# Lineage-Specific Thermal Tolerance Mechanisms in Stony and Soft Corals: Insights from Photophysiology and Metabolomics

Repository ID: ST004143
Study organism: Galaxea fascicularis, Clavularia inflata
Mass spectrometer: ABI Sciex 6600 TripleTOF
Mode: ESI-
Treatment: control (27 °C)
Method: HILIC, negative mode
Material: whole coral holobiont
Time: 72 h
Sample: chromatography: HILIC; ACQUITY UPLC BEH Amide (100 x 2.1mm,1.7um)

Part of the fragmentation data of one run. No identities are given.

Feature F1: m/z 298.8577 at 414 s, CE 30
{"peak_mz": [78.959, 280.849, 298.859], "abundance": [25, 999, 69]}

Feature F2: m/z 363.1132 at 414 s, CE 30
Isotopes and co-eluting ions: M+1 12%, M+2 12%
{"peak_mz": [96.963, 265.140, 265.155], "abundance": [999, 227, 259]}

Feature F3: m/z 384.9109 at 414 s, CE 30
{"peak_mz": [59.015, 264.887, 366.901, 366.921], "abundance": [97, 999, 415, 519]}

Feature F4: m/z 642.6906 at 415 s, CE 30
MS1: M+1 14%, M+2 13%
{"peak_mz": [238.889, 544.724, 544.763], "abundance": [882, 833, 999]}

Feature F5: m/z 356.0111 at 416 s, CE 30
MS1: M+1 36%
{"peak_mz": [59.016, 60.976, 70.030, 78.959, 88.969, 104.965, 120.014, 148.006, 257.925, 278.061, 279.046], "abundance": [22, 67, 561, 38, 188, 190, 94, 364, 229, 999, 572]}

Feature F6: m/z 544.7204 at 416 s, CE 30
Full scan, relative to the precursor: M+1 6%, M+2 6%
{"peak_mz": [78.962, 96.960, 158.926, 238.894, 238.942, 260.865, 260.883, 265.136, 265.149, 282.858, 322.823, 442.780, 464.766, 509.015], "abundance": [45, 50, 150, 999, 79, 96, 234, 55, 55, 143, 92, 143, 110, 115]}

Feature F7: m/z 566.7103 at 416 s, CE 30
{"peak_mz": [61.986, 484.864, 566.707], "abundance": [7, 83, 999]}

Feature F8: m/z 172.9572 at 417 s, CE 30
{"peak_mz": [76.970, 136.938, 154.947], "abundance": [74, 999, 59]}

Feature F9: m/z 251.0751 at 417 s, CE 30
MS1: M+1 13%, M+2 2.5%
{"peak_mz": [96.011], "abundance": [999]}

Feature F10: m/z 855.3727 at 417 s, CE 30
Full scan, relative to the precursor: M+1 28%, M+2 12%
{"peak_mz": [855.344, 855.382], "abundance": [500, 999]}

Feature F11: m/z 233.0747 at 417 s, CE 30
{"peak_mz": [136.939, 154.945], "abundance": [788, 999]}

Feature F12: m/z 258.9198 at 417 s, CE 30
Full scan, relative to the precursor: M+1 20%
{"peak_mz": [59.017, 214.910], "abundance": [523, 999]}

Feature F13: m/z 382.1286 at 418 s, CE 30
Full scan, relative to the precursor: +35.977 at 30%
{"peak_mz": [59.015, 119.037], "abundance": [703, 999]}

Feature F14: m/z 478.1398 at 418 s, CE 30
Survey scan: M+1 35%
{"peak_mz": [61.989, 238.907, 416.018], "abundance": [999, 43, 113]}

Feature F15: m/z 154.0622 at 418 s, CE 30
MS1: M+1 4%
{"peak_mz": [93.049], "abundance": [999]}

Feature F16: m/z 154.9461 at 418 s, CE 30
{"peak_mz": [59.014, 76.971, 136.939], "abundance": [999, 91, 40]}

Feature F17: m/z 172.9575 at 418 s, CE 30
{"peak_mz": [76.969, 116.954, 136.936, 154.947], "abundance": [131, 22, 999, 163]}

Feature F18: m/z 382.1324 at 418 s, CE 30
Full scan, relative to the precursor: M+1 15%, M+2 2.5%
{"peak_mz": [59.014, 61.989, 119.035], "abundance": [244, 999, 346]}

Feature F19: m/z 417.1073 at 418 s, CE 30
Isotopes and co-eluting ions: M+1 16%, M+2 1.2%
{"peak_mz": [72.993, 113.017, 139.036, 241.074], "abundance": [253, 109, 61, 999]}

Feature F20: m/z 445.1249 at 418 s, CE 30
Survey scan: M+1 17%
{"peak_mz": [61.987, 61.994], "abundance": [999, 200]}

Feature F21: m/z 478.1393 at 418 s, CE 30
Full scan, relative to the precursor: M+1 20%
{"peak_mz": [59.016, 61.796, 61.989], "abundance": [96, 33, 999]}

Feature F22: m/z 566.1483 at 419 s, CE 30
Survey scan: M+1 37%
{"peak_mz": [61.989, 422.028], "abundance": [999, 489]}

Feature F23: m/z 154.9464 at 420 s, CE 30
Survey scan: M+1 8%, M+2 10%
{"peak_mz": [59.016, 76.969, 136.942], "abundance": [999, 81, 107]}

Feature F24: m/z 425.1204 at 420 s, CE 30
{"peak_mz": [61.991], "abundance": [999]}

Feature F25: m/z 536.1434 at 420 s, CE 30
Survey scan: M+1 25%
{"peak_mz": [59.015, 61.989, 141.021], "abundance": [251, 999, 430]}

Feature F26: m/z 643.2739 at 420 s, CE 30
{"peak_mz": [258.123, 497.215, 643.274], "abundance": [26, 18, 999]}

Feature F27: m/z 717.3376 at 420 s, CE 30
{"peak_mz": [673.318, 717.340], "abundance": [387, 999]}

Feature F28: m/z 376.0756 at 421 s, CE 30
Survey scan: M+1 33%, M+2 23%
{"peak_mz": [61.986, 72.995, 98.008, 200.049, 200.068], "abundance": [607, 466, 318, 999, 182]}

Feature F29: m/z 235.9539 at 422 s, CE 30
{"peak_mz": [61.989], "abundance": [999]}

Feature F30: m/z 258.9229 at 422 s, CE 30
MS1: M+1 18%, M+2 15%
{"peak_mz": [59.017, 78.961, 113.036, 135.820, 136.150, 136.946, 136.978, 137.043, 137.817, 138.032, 138.877, 139.083, 196.902, 198.954, 199.165, 214.915, 215.920, 240.910, 258.923], "abundance": [262, 454, 362, 265, 530, 399, 266, 266, 667, 534, 870, 201, 638, 641, 320, 999, 500, 353, 914]}

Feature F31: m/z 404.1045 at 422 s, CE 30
{"peak_mz": [59.015, 61.989, 228.048], "abundance": [25, 999, 33]}

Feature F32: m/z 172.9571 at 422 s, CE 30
{"peak_mz": [76.970, 136.937, 154.948], "abundance": [68, 999, 72]}

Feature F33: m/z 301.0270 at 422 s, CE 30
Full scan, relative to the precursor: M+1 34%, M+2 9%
{"peak_mz": [42.000, 59.012, 78.959, 131.082, 159.016, 198.905, 218.882, 241.017, 282.957], "abundance": [35, 247, 48, 368, 270, 643, 159, 999, 135]}

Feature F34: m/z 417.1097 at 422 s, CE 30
{"peak_mz": [59.013, 72.992, 241.073], "abundance": [999, 296, 404]}

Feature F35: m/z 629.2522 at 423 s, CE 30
{"peak_mz": [273.117, 595.221, 612.238, 629.260], "abundance": [36, 27, 20, 999]}

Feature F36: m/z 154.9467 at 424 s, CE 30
{"peak_mz": [59.014, 76.970, 136.936], "abundance": [999, 78, 110]}

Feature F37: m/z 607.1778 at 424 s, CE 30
{"peak_mz": [61.989, 265.142, 480.919, 607.172], "abundance": [999, 473, 318, 429]}

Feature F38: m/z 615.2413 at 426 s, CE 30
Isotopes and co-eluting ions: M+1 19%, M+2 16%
{"peak_mz": [59.012, 145.061, 242.084, 370.129, 469.203, 581.185, 597.245, 598.232, 615.246], "abundance": [14, 17, 22, 14, 16, 9, 9, 87, 999]}

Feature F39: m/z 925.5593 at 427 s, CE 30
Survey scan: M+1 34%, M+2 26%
{"peak_mz": [265.140, 796.504, 823.129, 881.525, 907.462, 907.821, 922.644, 925.569], "abundance": [9, 10, 5, 5, 6, 6, 11, 999]}

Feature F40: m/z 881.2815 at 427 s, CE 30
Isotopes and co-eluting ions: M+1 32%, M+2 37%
{"peak_mz": [872.416, 881.284], "abundance": [39, 999]}

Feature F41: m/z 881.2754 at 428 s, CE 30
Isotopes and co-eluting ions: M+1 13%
{"peak_mz": [881.268, 881.346], "abundance": [999, 78]}

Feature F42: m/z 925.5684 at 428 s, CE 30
{"peak_mz": [925.231, 925.538, 925.580], "abundance": [84, 225, 999]}

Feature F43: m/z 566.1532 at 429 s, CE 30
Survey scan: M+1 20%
{"peak_mz": [59.016, 61.989, 323.020, 324.040], "abundance": [71, 999, 111, 223]}

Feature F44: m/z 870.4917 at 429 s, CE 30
{"peak_mz": [755.799, 826.449, 826.489, 870.497], "abundance": [39, 41, 14, 999]}

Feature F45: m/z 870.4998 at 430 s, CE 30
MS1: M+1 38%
{"peak_mz": [826.471, 870.502], "abundance": [71, 999]}

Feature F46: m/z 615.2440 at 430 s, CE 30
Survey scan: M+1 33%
{"peak_mz": [61.988, 241.094, 259.098, 483.197, 500.248, 543.772, 615.244], "abundance": [5, 22, 45, 23, 47, 49, 999]}

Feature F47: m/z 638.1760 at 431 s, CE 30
{"peak_mz": [61.990], "abundance": [999]}

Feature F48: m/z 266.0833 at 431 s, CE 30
{"peak_mz": [59.015, 61.992, 96.960], "abundance": [94, 128, 999]}

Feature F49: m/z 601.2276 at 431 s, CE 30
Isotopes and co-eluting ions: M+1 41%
{"peak_mz": [141.013, 180.077, 210.048, 227.086, 244.100, 265.143, 358.146, 373.147, 455.156, 541.192, 557.286, 584.219, 601.231], "abundance": [37, 22, 16, 16, 8, 51, 54, 15, 34, 50, 63, 94, 999]}

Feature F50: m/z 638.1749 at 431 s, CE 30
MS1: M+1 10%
{"peak_mz": [61.989, 141.012, 141.018, 557.934, 638.176], "abundance": [999, 96, 210, 287, 149]}

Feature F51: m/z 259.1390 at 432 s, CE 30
{"peak_mz": [43.000, 59.015, 131.084, 145.104, 199.173, 214.919, 240.908, 240.924], "abundance": [338, 297, 590, 310, 545, 189, 999, 400]}

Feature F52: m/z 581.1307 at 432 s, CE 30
{"peak_mz": [400.145, 432.109, 432.126, 432.134], "abundance": [855, 999, 444, 666]}

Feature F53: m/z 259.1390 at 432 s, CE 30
{"peak_mz": [59.014, 78.958, 145.090, 145.100, 159.009, 199.000, 214.913, 240.922], "abundance": [393, 303, 103, 308, 430, 360, 999, 397]}

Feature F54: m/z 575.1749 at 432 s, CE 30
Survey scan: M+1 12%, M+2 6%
{"peak_mz": [113.025, 131.036, 161.038, 265.151, 281.090, 413.115, 455.140, 487.266], "abundance": [256, 341, 210, 270, 278, 202, 999, 146]}

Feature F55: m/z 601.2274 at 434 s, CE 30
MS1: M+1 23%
{"peak_mz": [59.015, 141.022, 227.078, 241.089, 258.122, 265.150, 355.136, 358.159, 441.120, 452.153, 469.181, 486.204, 541.177, 557.305, 565.092, 567.193, 582.848, 583.206, 583.239, 584.193, 584.224, 601.231], "abundance": [12, 15, 16, 23, 15, 12, 43, 14, 10, 16, 17, 23, 18, 11, 15, 20, 15, 38, 33, 72, 15, 999]}

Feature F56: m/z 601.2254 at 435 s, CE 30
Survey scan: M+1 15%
{"peak_mz": [43.005, 145.096, 244.101, 265.148, 338.096, 372.151, 486.207, 557.297, 583.200, 584.199, 601.229], "abundance": [11, 20, 59, 27, 61, 16, 147, 79, 61, 81, 999]}

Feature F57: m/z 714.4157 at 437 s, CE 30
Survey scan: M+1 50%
{"peak_mz": [59.017, 242.147, 588.822, 594.243, 714.413], "abundance": [6, 22, 9, 18, 999]}

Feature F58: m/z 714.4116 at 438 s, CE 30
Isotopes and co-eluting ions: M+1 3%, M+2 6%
{"peak_mz": [612.349, 714.415], "abundance": [16, 999]}

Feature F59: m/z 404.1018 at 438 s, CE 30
{"peak_mz": [59.016, 61.989], "abundance": [22, 999]}

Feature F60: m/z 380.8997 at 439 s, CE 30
{"peak_mz": [43.005, 59.014, 61.989, 216.952, 238.939, 254.917, 254.933, 254.963, 274.903, 280.888, 280.912, 280.943, 281.958, 282.859, 298.905, 318.890, 318.912, 336.858, 336.880, 336.915, 362.812, 362.881], "abundance": [84, 581, 177, 534, 199, 225, 103, 315, 267, 486, 162, 432, 108, 278, 244, 999, 57, 236, 177, 222, 245, 307]}

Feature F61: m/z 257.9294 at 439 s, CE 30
{"peak_mz": [42.007, 59.010], "abundance": [281, 999]}

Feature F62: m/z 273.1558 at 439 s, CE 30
{"peak_mz": [59.017, 99.926, 116.929, 145.097, 158.131, 211.162, 236.867], "abundance": [33, 324, 999, 195, 54, 125, 33]}

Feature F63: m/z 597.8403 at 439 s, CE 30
{"peak_mz": [59.013, 186.124, 265.143, 424.246, 489.271, 582.834], "abundance": [212, 188, 150, 568, 407, 999]}
